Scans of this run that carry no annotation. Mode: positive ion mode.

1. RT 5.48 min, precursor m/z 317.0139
110.0714   6
120.0552   27
122.0709   29
135.0661   9
136.0501   8
137.0818   18
143.9441   9
145.9417   8
145.9592   7
146.0645   21
147.9576   6
150.0767   9
153.0762   9
160.0621   8
162.0767   17
171.9385   100
173.9365   86
177.0769   5
183.0764   34
188.9649   21
190.9630   20
200.9644   6
222.0315   37
223.0306   37
249.8488   11
251.8465   20
253.8447   11
268.8734   6

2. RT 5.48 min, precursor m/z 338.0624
110.0710   34
136.0865   7
138.1024   4
153.0653   7
167.1284   100
168.1313   7
169.1443   9
170.0917   6
171.9387   9
173.9368   7
338.0594   23

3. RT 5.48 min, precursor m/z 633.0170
120.0554   27
122.0709   18
135.0659   8
137.0816   58
162.0769   21
217.0715   8
245.0894   12
246.0971   22
253.9910   7
294.9816   10
296.9793   8
310.0121   8
320.1232   11
324.0076   28
326.0055   25
337.1504   10
353.1453   8
365.1451   24
398.0345   9
400.0324   10
415.0611   9
417.0588   10
431.0556   12
433.0532   11
443.0551   30
445.0540   28
631.0123   48
633.0107   100

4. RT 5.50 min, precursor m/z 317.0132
110.0710   7
120.0551   32
122.0708   31
135.0660   10
136.0503   10
137.0815   16
143.9437   9
145.9415   9
145.9590   7
146.0644   24
147.9575   7
150.0766   13
153.0762   10
160.0615   7
162.0762   21
171.9382   100
173.9360   95
177.0764   6
183.0760   46
188.9647   23
190.9625   24
217.0318   6
222.0309   41
223.0301   43
249.8484   14
251.8462   29
253.8442   13
268.8733   8

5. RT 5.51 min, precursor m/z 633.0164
120.0553   21
122.0706   16
135.0658   7
137.0815   44
162.0764   18
202.0835   7
217.0709   8
245.0894   8
246.0970   30
294.9808   7
296.9795   6
308.0130   7
320.1238   14
324.0075   20
326.0055   18
337.1507   14
353.1451   8
365.1447   29
398.0347   6
400.0324   7
415.0602   7
417.0588   6
431.0554   8
433.0535   8
443.0551   23
445.0533   22
631.0118   44
633.0103   100

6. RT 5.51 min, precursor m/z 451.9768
96.0557   12
110.0599   8
120.0551   14
126.0656   57
135.0656   5
137.0814   12
140.0812   22
152.0811   17
176.0808   7
202.0601   9
259.1050   32
260.1075   5
296.0018   8
297.9992   11
307.0046   24
309.0022   25
338.0226   74
339.0261   12
340.0206   73
341.0236   8
358.8950   5
387.9199   6
417.9485   40
418.9509   7
419.9462   100
420.9484   17
421.9445   47
451.9721   5

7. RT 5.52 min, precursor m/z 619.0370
96.0554   9
134.0707   17
146.0707   28
170.0708   6
187.0969   23
199.0968   30
212.0921   5
215.1032   5
217.1189   7
224.0926   6
229.1183   84
230.1214   11
241.1183   100
242.1212   13
258.1450   7
323.1231   18
349.1028   13
366.1284   6
417.0757   29
418.0787   5
419.0739   33
420.0766   5
429.0761   18
431.0741   16
554.0858   6
556.0854   7
617.0325   12
619.0316   25

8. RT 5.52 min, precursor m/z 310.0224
96.0554   9
115.0629   11
121.0627   17
122.0706   7
134.0706   13
143.9435   9
145.9415   9
146.0705   12
157.9590   9
159.9568   10
170.0701   6
171.9380   100
172.9412   6
173.9359   98
175.0968   12
187.0965   11
188.9643   14
190.9623   13
199.0965   15
215.0410   17
215.1026   6
216.0402   16
217.1182   22
229.1179   36
231.1333   6
241.1179   43
242.1209   6
258.1444   14

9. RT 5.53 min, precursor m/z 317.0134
110.0709   10
120.0551   36
122.0706   43
135.0655   10
136.0501   18
137.0814   23
143.9435   10
145.9416   10
145.9588   7
146.0640   20
150.0762   13
153.0762   17
160.0608   6
162.0767   23
171.9382   100
173.9360   98
176.0813   7
177.0765   8
183.0759   58
188.9643   21
190.9625   18
222.0309   37
223.0302   33
246.0967   8
249.8483   18
251.8463   36
253.8438   17
268.8723   12

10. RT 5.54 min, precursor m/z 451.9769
96.0551   11
110.0598   8
120.0551   19
126.0656   57
135.0657   7
137.0815   12
140.0810   33
152.0810   21
171.9385   7
173.9355   5
202.0606   8
259.1048   37
260.1084   6
296.0008   10
297.9995   9
307.0045   24
309.0020   25
338.0226   67
339.0253   10
340.0206   67
341.0235   8
358.8940   5
387.9196   6
417.9478   40
418.9503   7
419.9460   100
420.9492   13
421.9444   44

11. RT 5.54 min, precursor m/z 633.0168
120.0550   20
122.0707   11
137.0814   48
162.0765   18
202.0840   5
217.0708   7
245.0886   9
246.0969   21
294.9809   6
296.9789   7
308.0115   6
310.0109   6
320.1234   10
324.0071   21
326.0049   20
337.1501   11
353.1446   7
365.1445   21
398.0328   7
400.0321   7
415.0599   7
417.0584   6
431.0547   10
433.0526   8
443.0546   23
445.0531   21
631.0109   47
633.0097   100

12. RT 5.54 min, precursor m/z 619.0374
96.0553   9
134.0706   18
146.0704   27
170.0703   5
187.0964   22
199.0962   28
212.0916   5
215.1024   4
217.1184   8
224.0918   6
229.1182   78
230.1203   9
241.1181   100
242.1207   14
258.1448   8
323.1233   22
349.1021   16
366.1292   6
417.0754   31
418.0780   5
419.0733   30
420.0755   6
429.0760   16
431.0733   16
554.0851   9
556.0833   9
617.0322   11
619.0307   27

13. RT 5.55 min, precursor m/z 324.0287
98.0710   5
105.0443   21
110.0709   9
122.0707   5
123.0784   6
133.0389   20
136.0499   11
149.0812   29
151.0968   8
153.0762   9
171.9382   16
173.9361   13
188.1041   4
214.1072   9
215.1131   5
224.9644   11
226.9623   13
242.1022   9
243.1097   30
244.1129   4
322.0275   94
324.0255   100

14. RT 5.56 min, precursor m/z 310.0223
96.0554   7
115.0627   12
121.0628   17
122.0706   7
134.0705   12
143.9434   8
145.9413   7
146.0704   11
157.9589   9
159.9568   8
170.0699   5
171.9379   100
172.9413   5
173.9359   96
174.9390   5
175.0965   11
187.0967   10
188.9644   14
190.9624   14
199.0965   14
215.0410   18
216.0401   17
217.1180   23
229.1180   37
231.1335   6
241.1178   45
242.1207   6
258.1442   15

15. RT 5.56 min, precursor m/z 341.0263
78.0335   5
95.0599   4
97.0395   10
98.0598   7
110.0600   73
121.0391   15
127.0857   18
136.0856   6
137.0825   6
138.0653   23
138.1016   5
141.0653   33
150.0656   5
152.0447   5
153.0649   93
154.0668   6
167.1280   100
168.1310   16
169.1435   21
170.0913   64
171.9380   43
173.9360   48
212.9646   11
214.9626   10
308.9967   6
310.9944   5
339.0625   5
341.0228   7

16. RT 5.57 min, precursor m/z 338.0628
110.0706   37
121.0392   4
136.0865   6
138.0656   5
141.0643   6
150.0655   4
153.0649   16
167.0912   4
167.1279   100
168.1310   8
169.1437   7
170.0915   12
171.9380   23
173.9361   20
212.9653   4
338.0583   25

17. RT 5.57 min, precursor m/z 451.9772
96.0557   12
110.0598   14
120.0549   16
122.0710   8
126.0653   46
137.0814   12
140.0811   63
152.0810   39
169.1075   6
171.9381   8
173.9361   7
202.0599   9
259.1043   31
296.0009   8
297.9987   7
307.0041   23
309.0018   24
338.0224   65
339.0261   9
340.0206   72
341.0234   9
387.9212   6
417.9479   39
418.9514   7
419.9460   100
420.9488   13
421.9442   46
451.9706   7

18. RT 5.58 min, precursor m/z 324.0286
98.0710   4
105.0443   21
110.0708   9
122.0705   4
123.0783   7
133.0387   19
136.0496   8
149.0812   28
151.0967   8
153.0760   6
171.9380   20
173.9359   16
214.1068   9
215.1123   5
224.9641   12
226.9621   12
242.1019   9
243.1095   29
244.1120   4
322.0270   94
324.0250   100

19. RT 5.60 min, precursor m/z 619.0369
96.0555   8
122.0703   8
134.0705   19
146.0699   29
170.0697   6
187.0964   24
199.0960   30
217.1171   6
224.0913   6
229.1177   80
230.1202   10
241.1175   100
242.1205   12
258.1439   7
323.1227   35
324.1252   6
332.0750   6
349.1015   24
366.1275   12
417.0749   26
419.0728   27
429.0746   15
431.0728   14
513.0775   6
554.0853   13
556.0826   15
617.0310   11
619.0299   26

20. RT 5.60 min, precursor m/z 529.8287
70.0652   13
86.0960   10
112.0855   4
165.0769   4
183.1483   4
246.0962   13
464.0345   4
528.0585   10
529.8234   100

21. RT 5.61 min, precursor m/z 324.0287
98.0710   5
105.0441   22
110.0707   10
122.0704   4
123.0782   7
133.0387   19
136.0495   5
147.0543   4
149.0809   30
151.0964   8
153.0760   4
171.9377   23
173.9355   17
188.1036   4
214.1065   9
215.1127   6
224.9638   12
226.9619   13
242.1015   9
243.1090   29
244.1115   4
322.0265   93
324.0246   100

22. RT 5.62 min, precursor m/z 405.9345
68.0497   5
96.0439   7
126.0648   7
136.0493   10
138.0649   100
139.0679   6
153.0758   9
155.0912   48
155.1276   9
181.0704   7
251.8455   5
403.9309   10
405.9290   26

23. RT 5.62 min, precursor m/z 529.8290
70.0651   10
86.0962   6
183.1473   3
246.0959   7
254.1595   3
528.0591   6
529.8222   100

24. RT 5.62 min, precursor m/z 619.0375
122.0702   11
134.0702   19
146.0699   30
187.0961   20
199.0957   31
229.1174   81
230.1197   9
241.1172   100
242.1198   12
258.1436   8
311.1214   9
323.1216   65
324.1249   12
332.0755   10
338.1230   9
349.1009   42
350.1039   9
366.1273   18
417.0744   30
419.0728   30
429.0742   18
431.0724   17
511.0777   11
513.0781   12
554.0843   25
556.0824   24
617.0294   14
619.0303   30

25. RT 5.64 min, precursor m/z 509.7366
70.0649   32
110.0699   33
118.0849   10
119.0480   7
136.0739   100
137.0777   11
138.0647   8
141.0643   6
171.9375   8
173.9353   8
217.1308   10
225.0955   6
237.1208   10
279.1273   10
293.1249   13
340.1194   7
360.1512   7
377.6738   9
419.1906   14
419.6936   6
428.1969   23
428.7006   11
486.7246   8
495.7309   25
496.2311   16
500.7228   44
501.2243   25
501.7268   7

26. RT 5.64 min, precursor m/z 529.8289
70.0650   100
86.0958   75
112.0857   49
183.1467   42
201.1215   31
211.1405   33
229.1160   28
246.0950   57
254.1591   31
528.0546   64

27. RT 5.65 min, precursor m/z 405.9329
68.0494   10
94.0281   5
96.0435   7
110.0706   8
122.0699   6
126.0650   7
136.0488   53
137.0522   5
138.0645   100
138.1010   9
139.0675   7
153.0751   49
153.1115   16
155.0906   48
155.1271   47
171.9371   5
173.9353   6
179.0538   8
181.0698   7
251.8448   10
253.8423   5
374.8864   4
403.9240   11

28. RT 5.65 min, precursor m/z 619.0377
96.0547   10
122.0698   23
134.0697   18
146.0694   26
160.0845   7
187.0952   20
199.0951   27
215.1020   7
229.1163   78
230.1197   9
241.1161   100
242.1187   14
243.1317   13
258.1421   8
323.1205   45
324.1239   8
338.1217   8
349.0996   29
366.1259   15
417.0721   28
419.0710   28
429.0719   19
431.0716   15
511.0774   7
513.0745   8
554.0806   16
556.0806   15
617.0269   11

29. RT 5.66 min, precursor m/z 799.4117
122.0699   72
213.0853   26
246.0949   100
268.1615   29
323.1204   46
349.0984   34
389.9330   34
391.9304   29
515.2179   52

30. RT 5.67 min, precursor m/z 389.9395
80.0487   22
96.0545   5
110.0697   31
122.0695   100
123.0721   13
139.0954   17
251.8434   6
387.9336   6

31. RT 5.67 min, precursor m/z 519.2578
70.0647   30
119.0472   9
136.0737   100
137.0770   10
171.9372   6
217.1311   10
237.1212   8
387.1940   13
387.6954   6
437.7171   10
505.2482   14
505.7523   10
510.2418   25
510.7437   16

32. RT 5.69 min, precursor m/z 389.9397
80.0488   27
96.0546   7
110.0698   39
122.0698   100
123.0723   16
139.0956   21
251.8439   8
387.9339   8

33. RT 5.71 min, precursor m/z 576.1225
122.0697   14
171.9367   15
173.9352   12
217.0694   10
246.0953   28
280.0913   7
283.0779   9
284.1089   7
295.0776   18
296.1090   13
297.0938   10
307.0777   11
309.0937   8
312.1045   36
313.1068   7
321.0935   8
323.0966   13
324.1044   29
326.1196   41
338.1197   100
339.1228   20
341.1296   7
512.0587   72
513.0619   18
514.0570   67
515.0594   13
544.0848   20
546.0837   24

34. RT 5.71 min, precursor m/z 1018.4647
110.0699   27
225.0946   35
296.1310   39
308.1678   28
360.1517   27
395.1992   26
411.1543   29
447.1800   28
556.2449   35
584.2375   53
631.0029   40
633.0065   59
655.2732   100
656.2766   25
754.3398   50
837.3779   31
919.3813   34
1000.4371   26

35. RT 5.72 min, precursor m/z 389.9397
80.0489   27
96.0547   7
110.0698   42
122.0699   100
123.0724   17
139.0957   23
251.8441   8
387.9341   9

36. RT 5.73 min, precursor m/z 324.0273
105.0434   6
122.0694   6
130.0668   6
133.0376   7
136.0486   6
137.0801   5
143.9421   9
145.9406   8
149.0800   10
153.0743   7
171.9366   100
173.9345   77
185.0789   5
188.9626   8
190.9601   7
215.1006   7
224.0448   6
224.9617   5
225.0443   6
226.9612   5
227.1003   9
229.1158   6
241.1155   8
243.1064   9
247.1265   8
259.1263   6
322.0247   33
324.0229   34

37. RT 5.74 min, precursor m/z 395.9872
80.0486   6
81.0523   4
86.0956   36
110.0703   7
111.0727   5
111.0904   4
122.0695   39
123.0723   34
124.0758   10
128.1162   29
145.1426   100
146.1453   6
171.9366   9
173.9344   9
249.8459   5
251.8436   9
253.8415   7
393.9376   6
393.9807   30

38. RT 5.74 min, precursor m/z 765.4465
110.0702   15
122.0695   100
123.0722   7
139.0959   9
266.1456   6
268.1614   5
365.2130   8
387.9348   14
389.9323   63
390.9357   10
391.9304   33
392.9334   5
496.2516   4

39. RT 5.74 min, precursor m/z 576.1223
122.0696   15
171.9368   11
173.9349   12
187.0469   8
217.0686   10
246.0950   29
283.0793   8
284.1099   10
295.0779   16
296.1103   11
297.0932   10
307.0779   7
309.0938   10
312.1047   42
321.0937   8
323.0968   12
324.1043   28
326.1199   45
327.1221   8
338.1198   100
339.1230   20
341.1318   9
512.0596   74
513.0632   17
514.0580   70
515.0608   15
544.0858   23
546.0826   18

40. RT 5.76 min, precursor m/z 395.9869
80.0482   5
86.0951   36
110.0698   5
111.0726   4
111.0900   6
122.0691   33
123.0720   29
124.0746   8
128.1159   25
129.1000   5
145.1420   100
146.1436   6
171.9357   9
173.9338   9
249.8445   6
251.8427   9
253.8407   8
393.9340   4
393.9802   31

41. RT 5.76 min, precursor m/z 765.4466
110.0695   12
122.0692   100
123.0717   8
139.0950   11
266.1449   9
268.1608   5
337.2162   6
365.2116   12
387.9324   15
389.9309   64
390.9332   8
391.9293   36
392.9327   4
496.2497   5
737.4385   5
748.4063   4

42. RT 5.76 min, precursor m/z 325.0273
120.0529   5
122.0690   7
130.0660   6
136.0482   9
137.0791   5
138.0637   5
143.9415   8
145.9399   8
153.0741   7
154.0578   5
171.9357   100
172.9391   5
173.9337   100
174.9364   6
185.0787   5
188.9622   7
190.9604   7
202.0816   4
214.0933   4
215.0994   9
216.0397   5
224.0436   6
225.0434   6
227.0994   9
229.1147   7
241.1152   8
247.1256   6
259.1256   4

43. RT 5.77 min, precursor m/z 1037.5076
633.0046   100

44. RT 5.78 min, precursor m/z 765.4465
110.0689   13
122.0680   100
123.0715   7
139.0937   9
169.0926   4
266.1425   10
268.1584   8
337.2143   6
365.2086   16
387.9290   13
389.9273   50
390.9287   6
391.9251   28
399.1960   4
496.2443   11
609.3281   4
626.3522   4
737.4281   6
748.3948   6

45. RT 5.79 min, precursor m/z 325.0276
120.0527   5
122.0679   6
130.0648   5
136.0465   6
137.0776   4
143.9402   8
145.9385   7
148.0826   4
153.0729   5
171.9343   100
172.9377   6
173.9324   89
188.9606   11
190.9584   9
214.0914   6
215.0336   4
215.0975   8
216.0419   7
224.0421   5
225.0408   6
227.0977   8
229.1131   7
231.1291   5
241.1123   9
243.1283   4
247.1231   6
258.1389   4
259.1231   5

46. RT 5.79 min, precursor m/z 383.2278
72.0793   6
80.0481   8
104.0506   7
110.0686   18
122.0680   100
139.0940   10
171.9346   26
173.9323   25
249.8439   7
253.1593   4

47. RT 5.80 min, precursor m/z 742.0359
110.0685   6
120.0528   25
122.0680   45
137.0785   95
138.0813   6
165.1084   12
233.0630   8
243.0481   17
244.0546   8
245.0633   100
246.0652   8
256.1226   6
260.0742   8
262.0897   17
308.0059   25
310.0042   23
312.0196   6
322.0889   8
352.1095   7
364.1077   17
381.1348   23
387.9312   6
389.9289   6
433.0163   39
435.0144   40
436.0171   6
552.0617   6
740.0139   41

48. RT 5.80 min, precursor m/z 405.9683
68.0484   5
94.0626   5
110.0684   17
122.0678   12
124.0836   4
136.0467   29
136.0831   16
138.0621   9
138.0986   23
153.0727   30
153.1092   47
154.1117   5
155.0884   4
155.1247   100
156.1270   7
171.9343   9
173.9321   6
179.0517   5
251.8398   5
403.9070   7
403.9521   10

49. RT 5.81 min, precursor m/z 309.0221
121.0597   5
122.0673   10
134.0670   4
143.9396   10
145.9376   7
148.0820   10
171.9334   100
172.9367   5
173.9314   71
188.9597   9
189.1071   5
190.9574   7
199.0909   5
201.1066   7
215.0971   4
216.0411   9
217.0421   5
217.1123   5
229.1120   9
231.1275   15
241.1115   14
243.1272   13
258.1375   5
260.1530   11

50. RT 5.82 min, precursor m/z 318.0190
110.0678   5
120.0521   9
122.0672   17
136.0458   8
137.0533   5
137.0780   7
143.9395   11
145.9373   10
147.9530   4
148.0820   6
150.0707   4
153.0719   7
160.0814   5
162.0721   4
171.9337   100
172.9370   5
173.9314   96
174.9342   5
175.0919   5
188.9599   8
190.9574   9
217.1117   4
222.0249   5
223.0256   4
241.1116   4
245.1066   6
257.1054   5
262.1325   4

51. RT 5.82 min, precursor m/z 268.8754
144.9473   55
146.9453   49
170.9261   5
172.9232   7
196.8353   9
198.8329   5
221.8470   10
223.8459   25
225.8610   25
227.8589   10
249.8415   47
251.8392   100
252.8425   5
253.8377   43
266.8676   41

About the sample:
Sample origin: Axinella (sponge)
Setting: Solomon Islands
Material: frozen sponge tissue
Extract: dichloromethane-methanol (1:1)
Method: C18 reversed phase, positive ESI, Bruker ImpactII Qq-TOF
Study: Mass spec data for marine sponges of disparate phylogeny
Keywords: Marine sponge, Natural products
Repository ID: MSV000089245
